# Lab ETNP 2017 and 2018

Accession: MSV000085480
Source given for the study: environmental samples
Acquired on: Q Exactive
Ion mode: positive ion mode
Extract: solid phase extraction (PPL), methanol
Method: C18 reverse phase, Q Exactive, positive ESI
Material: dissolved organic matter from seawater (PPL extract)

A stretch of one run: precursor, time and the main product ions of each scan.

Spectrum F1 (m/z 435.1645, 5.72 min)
107.0855 7
109.0649 8
145.1016 7
171.1171 7
183.1167 7
211.1124 7
227.1071 9
251.1434 8
265.1220 8
267.1385 9
311.1642 7
325.1427 11
325.1800 9
329.1396 7
343.1555 7
353.1382 9
353.1759 14
357.1718 7
371.1500 15
371.1877 10
373.1626 8
381.1710 7
389.1575 8
399.1401 10
399.1831 7
417.1457 20
417.1966 12
435.1613 100

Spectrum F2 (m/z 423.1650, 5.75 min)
109.0651 15
119.0857 14
149.0963 14
189.0915 14
201.0914 15
201.1280 14
213.1273 16
229.1225 15
239.1073 13
253.1229 16
257.1187 14
271.1327 16
285.1492 15
295.1348 13
299.1283 15
299.1646 15
313.1437 16
313.1802 18
341.1386 22
341.1757 21
359.1483 31
359.1873 22
377.1598 23
387.1437 23
387.1825 22
405.1499 43
405.1987 13
423.1624 100

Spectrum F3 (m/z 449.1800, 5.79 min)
83.0493 9
109.0648 8
119.0859 9
123.0806 8
133.1012 8
145.1011 8
161.0960 9
165.0914 9
229.1220 9
237.1305 8
257.1164 8
265.1229 8
279.1390 9
297.1481 10
307.1340 7
325.1438 10
339.1573 9
339.1957 7
343.1552 12
357.1714 10
367.1532 15
367.1931 11
371.1480 9
385.1640 12
389.1614 8
413.1569 11
431.1719 19
449.1842 100

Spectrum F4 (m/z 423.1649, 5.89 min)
109.0651 15
119.0858 19
173.0969 13
217.1234 14
239.1075 17
239.1441 14
243.1022 13
243.1398 13
253.1224 13
253.1596 12
267.1392 15
271.1334 15
285.1486 14
297.1487 15
299.1280 15
313.1434 24
315.1600 14
323.1651 13
341.1387 17
341.1760 21
345.1335 15
359.1483 24
359.1874 18
377.1589 16
387.1414 14
387.1825 21
405.1552 22
423.1621 100

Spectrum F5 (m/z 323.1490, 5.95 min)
107.0856 9
109.0649 7
119.0857 7
133.1012 7
145.1011 9
157.1013 9
159.1169 7
161.0963 7
171.1177 11
173.1327 11
175.1121 6
189.1278 7
191.1068 6
199.1122 10
203.1061 7
213.1283 11
217.1227 12
231.1381 12
233.1536 5
241.1223 6
245.1181 9
259.1328 17
277.1431 19
287.1277 14
287.1639 9
305.1380 24
305.1747 13
323.1468 100

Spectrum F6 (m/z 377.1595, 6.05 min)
107.0858 5
119.0857 6
123.0808 6
145.1012 4
157.1015 5
161.0967 4
183.1173 6
197.1326 4
211.1120 5
225.1283 5
239.1434 5
243.1389 6
253.1235 5
257.1543 4
267.1389 7
271.1337 6
285.1494 10
295.1342 7
313.1441 14
313.1807 5
317.1397 5
331.1541 13
331.1912 5
341.1389 6
341.1728 8
359.1486 21
359.1877 7
377.1570 100

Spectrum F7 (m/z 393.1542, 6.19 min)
119.0856 9
157.1017 10
171.1173 16
173.0959 10
183.1176 11
187.1120 9
199.1118 9
201.1284 11
227.1073 10
241.1219 10
243.1387 10
269.1183 10
269.1544 15
283.1334 15
283.1690 12
301.1441 10
311.1270 13
311.1643 18
315.1227 11
315.1596 12
329.1390 16
329.1719 18
347.1495 18
357.1336 11
357.1705 14
375.1404 28
375.1821 17
393.1507 100

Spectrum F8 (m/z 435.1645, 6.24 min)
81.0701 41
105.0699 40
107.0854 41
109.0649 46
119.0858 53
135.0801 51
143.0861 57
159.1174 39
171.1173 41
175.0753 41
195.1174 50
203.1076 42
255.1394 40
269.1532 43
297.1483 56
311.1631 52
325.1431 55
325.1800 57
353.1755 83
357.1711 40
371.1465 58
371.1866 72
381.1703 39
389.1981 38
391.1720 53
399.1788 78
417.1505 86
417.1923 100

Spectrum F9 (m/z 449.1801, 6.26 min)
105.0704 8
119.0862 8
121.0649 9
121.1010 7
145.1012 8
147.0793 8
157.1019 10
159.0815 8
161.0959 10
171.1170 8
173.0966 9
193.0863 7
199.1117 11
201.0916 8
209.1330 10
211.1117 8
211.1494 8
237.1281 11
241.1221 8
297.1825 8
325.1440 8
353.1383 9
367.1519 14
385.1647 13
403.1726 8
413.1544 9
431.1701 17
449.1784 100

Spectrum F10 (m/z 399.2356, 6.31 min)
83.0493 1
109.0647 2
109.1015 1
111.0802 1
123.0800 1
125.0968 1
157.1013 2
159.0805 1
159.1175 1
175.1116 1
181.0488 1
183.1152 1
187.0743 1
187.1124 1
201.0895 1
203.1065 1
215.1088 1
227.1431 1
229.1215 1
243.1013 1
271.1713 1
317.1742 1
318.1414 1
327.1604 1
358.1334 1
364.1837 1
381.1667 2
399.2347 100

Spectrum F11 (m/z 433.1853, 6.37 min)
121.1012 6
145.1003 4
149.0963 7
157.1010 7
159.0807 4
159.1175 6
171.1173 7
183.1171 6
199.1114 4
201.0922 6
207.1176 6
215.1076 5
241.1224 6
277.1588 6
285.1492 6
309.1500 7
309.1843 5
313.1444 7
323.1643 6
327.1602 8
341.1752 6
351.1598 6
369.1693 8
379.1900 6
387.1849 9
415.1288 7
415.1750 13
433.1907 100

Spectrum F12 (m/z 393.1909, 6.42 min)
107.0859 40
119.0855 39
157.1015 45
159.1166 39
171.1174 43
173.0969 41
197.1325 42
213.1273 44
215.1077 49
225.1285 52
241.1231 47
245.1171 46
255.1381 59
269.1541 48
283.1689 56
287.1301 46
297.1134 39
301.1444 44
311.1296 43
311.1643 61
329.1393 63
329.1761 60
333.1721 39
347.1478 55
347.1868 84
357.1714 100
375.1421 85
375.1811 86

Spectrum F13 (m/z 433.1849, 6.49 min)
95.0856 7
109.0655 5
111.0804 6
119.0857 5
157.1020 7
159.0807 6
159.1169 6
173.0958 8
183.1170 8
199.1124 7
201.1284 6
227.1076 6
241.1218 7
299.1280 6
309.1498 6
309.1850 8
315.1208 6
341.1744 8
351.1612 8
355.1555 7
369.1686 8
369.2083 6
379.7458 6
387.1813 9
397.2060 9
401.1599 7
415.1745 12
433.1902 100

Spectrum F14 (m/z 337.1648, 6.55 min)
107.0859 16
131.0860 16
133.1012 19
145.1012 20
157.1018 22
159.1173 20
171.1173 24
173.0961 17
185.1328 23
187.1122 20
189.0914 15
191.1062 18
203.1069 18
213.1279 19
217.1230 15
227.1433 21
231.1379 30
245.1537 37
255.1382 20
259.1335 20
273.1490 48
273.1853 16
277.1435 18
291.1588 35
301.1438 32
319.1180 15
319.1547 64
337.1626 100

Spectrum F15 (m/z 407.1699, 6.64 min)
107.0857 12
123.0810 11
133.1015 12
147.0806 10
159.0809 10
173.1325 10
187.1122 12
225.1286 10
227.1067 11
243.1393 10
255.1382 20
271.1339 13
271.1698 10
283.1338 13
297.1493 25
301.1448 13
315.1595 22
325.1431 14
325.1789 15
343.1537 19
343.1909 14
353.1756 14
361.1646 22
371.1456 14
371.1861 16
389.1601 25
389.1983 18
407.1680 100

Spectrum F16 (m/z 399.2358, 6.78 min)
101.0597 1
105.0699 1
109.0644 1
111.0438 1
119.0852 1
121.0646 1
122.1230 1
133.1018 2
135.0798 1
145.1008 1
147.0807 1
183.1172 1
197.1324 1
203.1056 1
218.8161 1
245.1149 1
278.8187 1
282.1560 1
318.1760 1
335.1473 1
353.1738 2
358.1678 2
399.2345 100

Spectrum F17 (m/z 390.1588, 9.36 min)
88.8628 2
267.0909 7
279.1641 3
293.0701 10
305.1424 7
311.0803 18
313.1395 3
323.1541 5
329.0918 4
341.1688 3
349.1328 14
367.1435 100
385.1538 28
390.1559 6

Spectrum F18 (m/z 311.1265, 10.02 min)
81.0702 5
83.0856 2
95.0491 3
95.0857 5
97.0650 2
97.1014 2
105.0337 20
105.0702 3
107.0857 4
109.1011 3
111.0806 2
117.0696 2
119.0859 3
121.1012 4
123.1168 3
125.0959 2
133.1012 5
142.9388 95
145.1012 3
153.0549 3
161.0963 5
209.1176 28
237.1123 25
255.1235 3
275.2008 3
279.2334 2
293.2103 6
311.1269 100

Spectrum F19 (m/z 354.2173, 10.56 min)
81.0701 3
83.0859 4
95.0856 4
97.1013 3
149.0239 4
178.1201 5
192.0997 15
198.0849 2
308.2499 2
313.2143 2
318.2408 100
336.2444 7
336.3266 2
354.2160 28

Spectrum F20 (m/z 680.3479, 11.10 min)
327.0788 14
383.1413 33
439.2039 60
495.2668 100
551.3291 53
607.3922 56
663.4548 30

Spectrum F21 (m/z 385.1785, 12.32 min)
113.8619 5
123.0417 7
125.8327 4
197.0791 6
203.1482 5
232.0993 4
237.1021 4
255.1198 10
260.0523 4
282.2690 4
324.3256 30
385.1792 100

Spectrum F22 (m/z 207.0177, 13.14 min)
115.9642 100
116.9721 8
133.9748 44
138.9800 2
156.9908 10
165.9911 8
184.0018 14

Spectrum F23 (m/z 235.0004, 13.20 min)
76.9713 10
77.9414 6
84.9597 13
99.9871 68
113.9636 8
117.9977 100
119.0851 8
123.9694 9
124.9769 6
136.0083 26
147.9671 11
152.9474 31
170.9584 67
170.9827 46
175.1114 9
179.1067 33
188.9683 30
188.9946 13
189.0907 10
189.1280 8
193.9300 16
206.9796 50
211.9400 15
211.9850 12
217.1215 13
229.9953 19
